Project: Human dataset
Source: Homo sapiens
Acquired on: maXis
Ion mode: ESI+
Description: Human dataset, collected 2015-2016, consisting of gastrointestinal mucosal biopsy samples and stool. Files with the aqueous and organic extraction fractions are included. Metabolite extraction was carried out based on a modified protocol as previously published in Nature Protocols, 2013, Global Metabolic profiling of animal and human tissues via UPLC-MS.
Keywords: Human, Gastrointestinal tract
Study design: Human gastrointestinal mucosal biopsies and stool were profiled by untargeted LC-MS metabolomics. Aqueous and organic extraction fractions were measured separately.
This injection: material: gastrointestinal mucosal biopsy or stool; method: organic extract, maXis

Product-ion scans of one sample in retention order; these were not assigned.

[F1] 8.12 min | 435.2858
strong (>30%): 112.9995 169.0261
medium (5-30%): 155.0104 184.1009 231.0526 241.2050 266.2799 347.0862 433.2991 433.3546

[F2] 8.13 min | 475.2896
strong (>30%): 251.0465 307.1088 363.1724
medium (5-30%): 112.9986 169.0277 252.0507 308.1107 364.1767 367.3188 419.2334

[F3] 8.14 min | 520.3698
strong (>30%): 348.3582 349.3607 366.3685
medium (5-30%): 98.9821 155.0091 367.3744 446.3339 502.3582 520.3672
weak (<5%): 184.0715

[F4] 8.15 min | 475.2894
strong (>30%): 251.0454 307.1056 363.1686
medium (5-30%): 112.9969 169.0235 252.0474 308.1098 364.1709 367.3169 419.2296

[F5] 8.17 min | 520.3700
strong (>30%): 348.3588
medium (5-30%): 98.9824 155.0094 349.3616 366.3694 367.3724 446.3319 502.3583 520.3691
weak (<5%): 184.0730

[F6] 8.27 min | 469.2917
strong (>30%): 163.1126 343.2244 469.2900
medium (5-30%): 113.0003 135.0816 169.0265 179.1088 295.3263 344.2310 361.2315

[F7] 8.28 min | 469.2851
strong (>30%): 163.1110
medium (5-30%): 137.0579 140.0694 147.0774 164.1152 169.0258 179.1044 343.2179 469.2863
weak (<5%): 161.0973

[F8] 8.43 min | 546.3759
strong (>30%): 374.3672 375.3736 392.3768
medium (5-30%): 155.0092 175.1453 184.0667 393.3779 472.3379 528.3636 546.3751

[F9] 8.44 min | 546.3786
strong (>30%): 374.3691 392.3825
medium (5-30%): 98.9834 155.0063 262.2457 375.3732 393.3837 472.3513 528.3670 546.3809

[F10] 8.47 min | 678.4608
strong (>30%): 184.0725
medium (5-30%): 124.9990 185.0754 321.2373 351.2468 678.4597
weak (<5%): 166.0587 322.2422 352.2507 379.2754

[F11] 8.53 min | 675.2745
strong (>30%): 675.2761
medium (5-30%): 184.0721 409.1696
weak (<5%): 185.0750 194.1560 239.0568 350.3009 369.2615 410.1790 471.1248

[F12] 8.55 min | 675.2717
strong (>30%): 675.2709
medium (5-30%): 184.0714 351.2437 409.1685 471.1262
weak (<5%): 327.2166 337.3057 349.2687 350.2943 367.1876

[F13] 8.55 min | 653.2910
strong (>30%): 181.0234 313.1162 369.1780 597.2263 653.2904
medium (5-30%): 227.0478 283.1091 367.1602 541.1631 598.2327

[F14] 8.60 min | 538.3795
strong (>30%): 397.3630
medium (5-30%): 155.0099 173.0186 184.0717 215.2005 216.0578 366.3701 398.3643 399.3721 477.3161

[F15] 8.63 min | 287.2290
strong (>30%): 105.0667 117.0664 129.0671 131.0813 145.0976
medium (5-30%): 119.0831 142.0745 243.2054 269.2198 287.2282

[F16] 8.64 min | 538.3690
strong (>30%): 397.3539 398.3541 485.2361
medium (5-30%): 98.9813 155.0045 325.1667 364.3730 366.3600 367.3596 370.1712

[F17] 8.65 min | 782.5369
strong (>30%): 146.9770 184.0677 599.4779 723.4658 782.5372
medium (5-30%): 204.0774 577.4958 578.4988 600.4798 724.4705

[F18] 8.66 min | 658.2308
strong (>30%): 186.0704 204.0802
medium (5-30%): 126.0497 138.0509 144.0617 168.0595 184.0657 205.0845 358.1531 366.1262

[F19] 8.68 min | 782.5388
strong (>30%): 146.9770 184.0678 577.4993 599.4799 723.4664 782.5371
medium (5-30%): 204.0817 578.4996 600.4821 724.4702

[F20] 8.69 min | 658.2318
strong (>30%): 168.0601 186.0698 204.0801
medium (5-30%): 126.0518 138.0505 155.0094 184.0666 337.1917 338.1673 339.1524

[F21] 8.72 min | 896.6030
strong (>30%): 184.0665 282.2707 337.1613 554.4952 555.4932 572.5093
medium (5-30%): 300.2744 369.3383 525.2211 573.5192

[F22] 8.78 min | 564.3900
strong (>30%): 423.3737 424.3751 525.2261 526.2281
medium (5-30%): 109.0977 121.1008 350.3356 392.3810 478.3064 478.3377

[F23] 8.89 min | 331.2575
strong (>30%): 105.0686 119.0839 131.0830 133.0992 135.1145 145.0989 147.1131 161.1289 187.1464 331.2567

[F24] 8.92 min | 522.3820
strong (>30%): 350.3720
medium (5-30%): 155.0072 184.0701 351.3757 368.3827 369.3911 448.3455 504.3712 505.3806 522.3821

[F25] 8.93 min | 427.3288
strong (>30%): 427.3308
medium (5-30%): 46.9833 124.9973 160.9853 201.0007 234.9445 237.1066 313.2035 313.2739 419.2468

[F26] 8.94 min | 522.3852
strong (>30%): 350.3743
medium (5-30%): 155.0097 351.3775 368.3840 369.3912 504.3737 522.3840
weak (<5%): 142.0264 352.3790 448.3506

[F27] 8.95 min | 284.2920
strong (>30%): 284.2913
medium (5-30%): 115.9623 194.8674 202.8704 215.8852 217.8818 220.8654 228.8894 230.8866 233.8993

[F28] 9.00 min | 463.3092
strong (>30%): 112.9987 169.0229
medium (5-30%): 98.9787 127.0392 154.9407 170.0262 171.0738 218.0849 242.1585 376.1358

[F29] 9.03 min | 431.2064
strong (>30%): 431.2070
medium (5-30%): 124.9955 130.9953 174.9856 181.0293 184.0716 205.0147 226.1663 247.0970 252.0049

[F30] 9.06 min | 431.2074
strong (>30%): 431.2071
medium (5-30%): 184.0736 184.9952 211.1576 215.9650 239.0431 279.0346 306.0139 313.1498 355.1372

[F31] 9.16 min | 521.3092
strong (>30%): 521.3087
medium (5-30%): 350.3713
weak (<5%): 104.1036 155.0092 184.0708 187.1130 348.3414 368.3725 504.3650 519.3435

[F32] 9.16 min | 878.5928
strong (>30%): 264.2617 506.4758 518.4771 536.4880
medium (5-30%): 184.0699 252.2620 265.2626 282.2699 521.3079 537.4878

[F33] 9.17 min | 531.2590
strong (>30%): 119.0815
medium (5-30%): 55.0381 117.0696 133.0600 171.1157 263.1203 263.1600 321.2014 491.2321 529.4037

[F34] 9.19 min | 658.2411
strong (>30%): 138.0531 204.0836
medium (5-30%): 144.0603 168.0632 206.0872 243.1063 357.2017 394.1822 498.8161 504.3515

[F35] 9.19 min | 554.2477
strong (>30%): 554.2465
medium (5-30%): 237.1156 240.1001 331.2128 335.2476 343.1916 351.1470 419.1794 478.3171 506.3483

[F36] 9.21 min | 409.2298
strong (>30%): 184.0720 264.2644 297.1058 353.1730
medium (5-30%): 124.9976 250.1784 254.1008 265.2740 266.2743 331.2082

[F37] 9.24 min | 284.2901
strong (>30%): 284.2914
medium (5-30%): 102.0889 116.1080 134.0940 135.1170 192.8711 211.1338 230.8670 233.8954 282.2191

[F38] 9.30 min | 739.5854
strong (>30%): 381.2887 382.2912
medium (5-30%): 184.0693 383.2981
weak (<5%): 185.0729 186.0773 341.2926 378.2655 504.3334 506.3388

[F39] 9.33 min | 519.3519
strong (>30%): 519.3508
medium (5-30%): 133.0625 154.0889 184.0669 221.8204 295.1798 313.1102 347.2783 350.3037 351.3834

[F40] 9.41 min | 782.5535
strong (>30%): 146.9802 184.0709 577.5083 599.4906 723.4811 782.5516
medium (5-30%): 578.5135 600.4951 601.4979 724.4833

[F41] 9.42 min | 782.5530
strong (>30%): 146.9799 184.0709 599.4897 723.4811 782.5538
medium (5-30%): 239.2345 577.5083 578.5112 600.4920 724.4842

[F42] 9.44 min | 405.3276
strong (>30%): 184.0708 264.2662 339.2177 405.3271
medium (5-30%): 109.1011 121.0641 143.0800 248.1698 321.2078 403.3163

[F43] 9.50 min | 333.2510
strong (>30%): 93.0607 105.0611 107.0759 109.0907 121.0908 135.1053 149.1205 333.2500
medium (5-30%): 95.0763 185.1148

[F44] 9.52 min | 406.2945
strong (>30%): 184.0577 264.2451
medium (5-30%): 153.0083 158.9811 184.9687 185.0471 188.9912 265.2508 360.2904 406.2939

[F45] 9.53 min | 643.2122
strong (>30%): 643.2120
weak (<5%): 115.9504 184.0530 195.8954 213.9083 236.9189 254.9270 375.1237 472.2452 624.2470

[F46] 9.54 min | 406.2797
strong (>30%): 184.0525 264.2354
medium (5-30%): 124.9864 164.9754 174.9691 265.2400 318.0478 360.1669 360.2853 406.2843

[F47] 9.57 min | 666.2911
strong (>30%): 621.2398
medium (5-30%): 123.1056 147.0998 161.0812 162.0843 353.1469 433.1050 565.1830 621.9596 622.2429

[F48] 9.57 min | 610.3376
strong (>30%): 154.9928 425.3480 426.3496
medium (5-30%): 98.9689 106.0374 173.0003 369.3258 378.2030 438.3456 505.3061

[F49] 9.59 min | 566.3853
strong (>30%): 425.3737 426.3758
medium (5-30%): 133.0353 155.0014 173.0147 184.0690 235.8901 394.3824 395.3832 427.3837

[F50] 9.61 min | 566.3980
strong (>30%): 425.3845 426.3876
medium (5-30%): 95.0786 109.0960 123.0756 155.0049 216.0588 394.3890 427.3986 498.3828

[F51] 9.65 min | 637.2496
strong (>30%): 336.9955 393.0527 525.1354 581.1924 582.1951
medium (5-30%): 147.1061 394.0586 526.1362 583.1998 637.2498

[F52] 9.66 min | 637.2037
strong (>30%): 336.9711 393.0244 525.0962 581.1509 582.1529
medium (5-30%): 147.0939 337.9725 469.0429 526.0986 637.2034

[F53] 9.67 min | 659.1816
strong (>30%): 659.1820
weak (<5%): 329.1447 391.0989 526.0941 527.1041 581.1415 583.1588 637.1965 638.2070 639.2067

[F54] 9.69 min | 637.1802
strong (>30%): 336.9579 393.0088 525.0746 581.1274 582.1288 637.1776
medium (5-30%): 147.0878 394.0112 469.0238 526.0776

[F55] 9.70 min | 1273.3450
strong (>30%): 581.1255 637.1774 638.1799
medium (5-30%): 582.1285 639.1811
weak (<5%): 393.0078 525.0742 526.0754 583.1301 640.1847

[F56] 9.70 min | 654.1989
strong (>30%): 525.0726 581.1246 582.1271 637.1765
medium (5-30%): 336.9556 393.0070 469.0220 526.0776 638.1788 639.1830

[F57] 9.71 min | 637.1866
strong (>30%): 336.9606 393.0119 525.0797 581.1321 582.1340 637.1827
medium (5-30%): 147.0892 394.0147 469.0279 526.0818

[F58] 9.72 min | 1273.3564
strong (>30%): 581.1306 637.1820 638.1843
medium (5-30%): 582.1325 639.1865
weak (<5%): 393.0102 525.0773 526.0787 583.1345 640.1852

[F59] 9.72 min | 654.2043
strong (>30%): 393.0119 525.0784 581.1298 582.1332 637.1805
medium (5-30%): 336.9583 526.0793 583.1361 638.1836 639.1846

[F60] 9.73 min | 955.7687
strong (>30%): 581.1296 637.1815 638.1841
medium (5-30%): 393.0096 525.0775 582.1327 639.1854
weak (<5%): 336.9583 526.0798 583.1348

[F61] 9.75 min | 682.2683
strong (>30%): 336.9773 337.9828 393.0321 525.1078 581.1635 582.1658 583.1685 637.2138 638.2195 639.2262

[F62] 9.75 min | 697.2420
strong (>30%): 659.1956
medium (5-30%): 336.9785 393.0314 525.1084 581.1625 582.1672 637.2183 638.2194 660.2000
weak (<5%): 184.0488

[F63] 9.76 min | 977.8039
strong (>30%): 659.1979
medium (5-30%): 184.0503 337.1551 337.2328 343.1786 505.2828 581.1630 637.2096 660.2031 661.2012

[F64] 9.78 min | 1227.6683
strong (>30%): 204.0723 264.2484 520.4701
medium (5-30%): 126.0462 184.0591 186.0630 366.1156 367.1242 521.4763 682.4992

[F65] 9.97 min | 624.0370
strong (>30%): 622.0317
medium (5-30%): 477.9917 540.0067 558.0184
weak (<5%): 352.9473 393.9731 413.9788 455.9900 475.9957 624.0372

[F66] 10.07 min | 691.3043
strong (>30%): 691.3021
medium (5-30%): 162.0984 217.1651 247.2012 351.2472 361.9295 399.4205 408.2762 482.3774 689.3190

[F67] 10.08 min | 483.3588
strong (>30%): 483.3566
medium (5-30%): 119.0869 123.1205 185.0285 271.0193 310.3145 313.1431 339.2922 341.3004 351.3441

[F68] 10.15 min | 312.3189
strong (>30%): 312.3182
medium (5-30%): 116.1043
weak (<5%): 81.0659 102.0947 107.0850 144.1342 148.0813 173.0874 186.8797 198.9933

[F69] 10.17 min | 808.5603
strong (>30%): 146.9787 184.0696 749.4860 808.5606
medium (5-30%): 185.0731 603.5170 625.4998 626.5023 750.4916 751.4979

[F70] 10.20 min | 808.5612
strong (>30%): 146.9787 184.0695 625.5007 749.4891 808.5601
medium (5-30%): 603.5172 604.5227 626.5025 627.5111 750.4913

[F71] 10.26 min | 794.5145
strong (>30%): 184.0709 611.4545
medium (5-30%): 146.9794 185.0721 612.4542 613.4603 735.4415 736.4459 737.4466 794.5115

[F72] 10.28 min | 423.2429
strong (>30%): 158.9933 172.9875 174.9862 184.9846 185.0077 187.0235 189.0016 195.0660 341.1899 359.2073

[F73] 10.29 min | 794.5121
strong (>30%): 184.0702
medium (5-30%): 146.9766 185.0739 186.0745 605.5338 606.5385 607.5402 612.4553
weak (<5%): 611.4550 757.5375

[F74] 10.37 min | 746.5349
strong (>30%): 184.0656
medium (5-30%): 341.2818 603.5088 604.5129 605.5256 606.5270
weak (<5%): 406.1528 414.9933 436.2954 744.5269

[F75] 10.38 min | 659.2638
strong (>30%): 659.2649
weak (<5%): 128.0491 163.1355 204.0640 211.0094 218.0134 237.0876 253.1144 377.0460 584.8826

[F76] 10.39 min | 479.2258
strong (>30%): 479.2265
medium (5-30%): 105.0621 107.0723 135.1028 159.1031 293.1302 320.1860 341.2771 395.1827 477.2458

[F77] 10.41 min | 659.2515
strong (>30%): 659.2507
weak (<5%): 126.0459 138.0421 165.0162 184.0524 264.2396 391.1538 584.2269 596.0955 621.1810

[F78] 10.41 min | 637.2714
strong (>30%): 165.0141 353.1491 581.2126 582.2264 637.2720
medium (5-30%): 241.0362 297.0937 354.1560 527.1591 583.2154

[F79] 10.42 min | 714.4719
strong (>30%): 262.2245
medium (5-30%): 184.0540 250.2269 263.2279 264.2364 280.2345 516.4196 517.4214 534.4285 676.2484

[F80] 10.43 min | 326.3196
strong (>30%): 256.2463 326.3187
medium (5-30%): 51.9066 215.8795 233.8890 243.8603 245.8651 257.2489 285.2644
weak (<5%): 103.0686

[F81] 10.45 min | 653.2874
strong (>30%): 653.2891
medium (5-30%): 311.1175 353.1591 367.1798 597.2269
weak (<5%): 162.0256 337.1733 581.2380 598.2303 637.2893

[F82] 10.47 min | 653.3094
strong (>30%): 653.3091
medium (5-30%): 353.1724 367.1911 391.0883 447.1503 597.2463
weak (<5%): 227.0742 283.1342 311.1266 598.2490

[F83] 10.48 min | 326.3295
strong (>30%): 256.2552 326.3282
medium (5-30%): 95.0821 107.0796 215.8822 217.8743 233.8939 238.8692 245.8754 270.2710

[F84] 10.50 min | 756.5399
strong (>30%): 184.0697 756.5381
weak (<5%): 124.9955 185.0695 337.2656 338.2656 363.2807 364.2863 365.2921 551.4976

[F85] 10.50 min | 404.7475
strong (>30%): 184.0686 185.0721 264.2602
medium (5-30%): 158.9916 169.0992 184.1152 265.2661 267.0656 360.3100 386.7636

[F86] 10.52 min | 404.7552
strong (>30%): 184.0735 264.2663
medium (5-30%): 125.0005 170.1279 196.0838 265.2725 286.9727 294.3091 308.2260 341.2520

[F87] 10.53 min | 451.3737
strong (>30%): 153.0185 183.1328 210.1960 332.6848 406.2291 420.1950 451.3720
medium (5-30%): 175.0239 284.9794 321.1984

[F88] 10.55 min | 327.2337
strong (>30%): 220.8732 284.2961 327.2346
medium (5-30%): 100.9550 139.1151 151.1531 163.1568 187.0093 285.2987 286.2879

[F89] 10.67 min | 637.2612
strong (>30%): 637.2596
medium (5-30%): 147.1067 239.0347 449.1183 450.1235 581.2035 582.2070
weak (<5%): 215.1290 231.0589 271.1882

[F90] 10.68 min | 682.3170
strong (>30%): 637.2603 638.2682
medium (5-30%): 124.9886 173.1188 295.1335 323.1761 345.1631 395.2615 434.1745 449.1180

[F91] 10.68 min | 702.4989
strong (>30%): 184.0609 250.2375 659.2416 660.2382
medium (5-30%): 238.2378 251.2405 252.2507 264.2523 504.4399 522.4547

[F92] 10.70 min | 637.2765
strong (>30%): 637.2757
medium (5-30%): 184.0681 213.1171 227.0410 271.1931 449.1271 450.1315 525.1531 581.2133 582.2154

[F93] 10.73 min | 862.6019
strong (>30%): 264.2628 520.4968
medium (5-30%): 184.0702 252.2617 265.2655 282.2711 502.4886 521.4987 522.5023 844.5959

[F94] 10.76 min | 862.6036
strong (>30%): 264.2638 520.4973
medium (5-30%): 184.0697 252.2640 265.2659 282.2736 283.2771 502.4883 521.4991 844.5893

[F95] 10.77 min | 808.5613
strong (>30%): 184.0699
medium (5-30%): 146.9792 185.0732 625.5002 626.5052 749.4906 750.4942 808.5604
weak (<5%): 124.9981 603.5186

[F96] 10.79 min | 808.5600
strong (>30%): 146.9784 184.0695
medium (5-30%): 603.5191 625.5011 626.5023 749.4890 750.4899 751.5089 808.5593
weak (<5%): 627.5137

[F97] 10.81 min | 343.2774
strong (>30%): 184.0692 264.2602
medium (5-30%): 124.9961 265.2660
weak (<5%): 98.9791 144.0145 165.9758 171.1135 226.0741 264.3089

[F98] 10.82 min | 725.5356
strong (>30%): 184.0679 542.4747 666.4655 725.5345
medium (5-30%): 146.9787 502.4838 543.4788 544.4819 667.4692 668.4691

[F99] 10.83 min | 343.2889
strong (>30%): 184.0749 264.2700
medium (5-30%): 65.9104 105.1147 125.0014 185.0796 241.7819 265.2718 341.3645
weak (<5%): 104.1113

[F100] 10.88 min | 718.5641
strong (>30%): 184.0704 538.5091
medium (5-30%): 264.2660 282.2738 300.2843 318.2960 520.4973 539.5128 556.5183 557.5232

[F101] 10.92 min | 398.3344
strong (>30%): 184.0702
medium (5-30%): 116.9741 117.9565 124.9967 198.9306 209.0249 255.0011 264.2660 293.1494 311.9427

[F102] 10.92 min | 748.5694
strong (>30%): 184.0709
medium (5-30%): 124.9971 185.0738 605.5377 606.5453 607.5480
weak (<5%): 267.2644 337.2679 568.5204 748.5779

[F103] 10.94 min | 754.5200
strong (>30%): 184.0695
medium (5-30%): 185.0731 337.2672 339.2850 363.2818 392.2812
weak (<5%): 265.2518 327.2209 341.2898 364.2806

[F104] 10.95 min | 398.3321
strong (>30%): 184.0702
medium (5-30%): 102.0900 115.9620 118.9662 121.0654 176.9774 190.9945 264.2607 354.1956 379.2231

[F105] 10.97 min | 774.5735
strong (>30%): 184.0691
medium (5-30%): 185.0741 361.2635 633.5648 634.5663
weak (<5%): 109.0966 146.9786 339.2856 362.2660 366.1321

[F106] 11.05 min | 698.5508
strong (>30%): 184.0737
medium (5-30%): 94.0741 250.2480 264.2682 265.2715 339.2848 518.4885 519.4875 622.0280 659.2750

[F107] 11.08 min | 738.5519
strong (>30%): 738.5535
medium (5-30%): 184.0764 185.0791
weak (<5%): 138.0520 176.9934 186.0826 414.2216 484.3294 576.4980 735.5736

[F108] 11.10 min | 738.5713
strong (>30%): 738.5701
medium (5-30%): 184.0803
weak (<5%): 185.0872 355.2091 417.2189 484.3373 576.5071 597.5043 610.4666 736.6094

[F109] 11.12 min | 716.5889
strong (>30%): 264.2785
medium (5-30%): 252.2776 265.2810 282.2889 506.5082 518.5098 519.5122 536.5212 537.5242
weak (<5%): 520.5219

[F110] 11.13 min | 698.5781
strong (>30%): 184.0802 264.2784 518.5103
medium (5-30%): 252.2779 265.2786 272.2615 354.2065 506.5095 519.5097 622.0487

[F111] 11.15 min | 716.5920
strong (>30%): 264.2795
medium (5-30%): 252.2783 265.2821 282.2902 506.5097 518.5114 519.5134 536.5223 537.5255
weak (<5%): 272.2687

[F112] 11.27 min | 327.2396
strong (>30%): 327.2418
medium (5-30%): 186.8873 210.8934 215.8954 217.8903 220.8715 231.0722 235.9087 252.9193 281.8100

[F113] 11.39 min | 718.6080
strong (>30%): 184.0805 538.5372
medium (5-30%): 264.2791 266.2942 272.2693 284.3047 520.5239 539.5394 556.5476 557.5516

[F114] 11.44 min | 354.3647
strong (>30%): 284.2891 354.3647
medium (5-30%): 102.0892 124.9949 184.0687 285.2924
weak (<5%): 144.1344 158.1519 172.1648 352.3534

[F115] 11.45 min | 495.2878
strong (>30%): 495.2867
medium (5-30%): 127.1433 184.0687 188.0775 239.0100 253.1144 268.8830 301.1317 311.9897 357.2920

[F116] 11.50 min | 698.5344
strong (>30%): 264.2617
medium (5-30%): 252.2637 265.2647 282.2722 502.4821 520.4926 521.4967 682.5409
weak (<5%): 266.2748 504.4935

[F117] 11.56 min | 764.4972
strong (>30%): 184.0691 623.4847
medium (5-30%): 185.0732 203.1728 337.2637 339.2817 583.5399 624.4875 625.4986 761.5650

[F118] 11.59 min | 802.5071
strong (>30%): 146.9770 184.0679 619.4486 802.5064
medium (5-30%): 185.0708 313.2660 597.4648 620.4512 743.4357 744.4410
